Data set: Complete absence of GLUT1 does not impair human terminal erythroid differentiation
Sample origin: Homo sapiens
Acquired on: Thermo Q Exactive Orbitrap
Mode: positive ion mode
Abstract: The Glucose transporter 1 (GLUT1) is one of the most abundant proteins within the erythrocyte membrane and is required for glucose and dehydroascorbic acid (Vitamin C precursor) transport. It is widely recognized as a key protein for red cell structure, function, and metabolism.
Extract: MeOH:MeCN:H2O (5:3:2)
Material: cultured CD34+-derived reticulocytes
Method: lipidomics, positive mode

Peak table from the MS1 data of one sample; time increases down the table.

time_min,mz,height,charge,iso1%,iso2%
2.67,445.367,6.0e4,-,-,-
2.67,153.091,3.8e4,-,-,-
2.67,255.195,3.5e4,-,-,-
2.67,182.190,3.3e4,-,-,-
2.67,181.170,3.2e4,-,-,-
2.67,251.185,3.1e4,-,-,-
2.67,147.157,2.9e4,-,-,-
2.67,1117.241,2.7e4,-,-,-
2.67,192.109,2.4e4,-,-,-
2.69,840.575,1.5e5,-,-,-
2.69,491.384,1.5e5,-,-,-
2.69,860.645,1.2e5,-,-,-
2.69,575.502,1.2e5,-,-,-
2.69,424.426,1.1e5,-,-,-
2.69,885.547,7.5e4,-,-,-
2.69,387.289,7.1e4,-,-,-
2.69,850.596,6.6e4,1,64,-
2.69,812.578,3.9e4,-,-,-
2.69,676.489,2.7e4,-,-,-
2.69,158.154,2.6e4,-,-,-
2.69,265.180,2.5e4,-,-,-
2.71,866.590,5.8e4,-,-,-
2.71,155.107,2.9e4,-,-,-
2.73,339.289,1.8e5,1,23,-
2.73,601.518,1.4e5,-,-,-
2.73,389.305,8.5e4,-,-,-
2.73,537.535,8.3e4,-,-,-
2.73,1173.755,5.7e4,-,-,-
2.73,459.306,3.1e4,-,-,-
2.73,547.323,2.5e4,-,-,-
2.75,824.542,1.4e5,-,-,-
2.75,1169.760,1.1e5,-,-,-
2.75,790.532,4.6e4,-,-,-
2.77,726.541,6.6e4,-,-,-
2.79,459.285,1.5e5,-,-,-
2.79,884.648,1.5e5,-,-,-
2.79,1243.802,1.2e5,-,-,-
2.79,665.618,8.9e4,-,-,-
2.79,1266.820,6.0e4,-,-,-
2.79,445.233,5.4e4,-,-,-
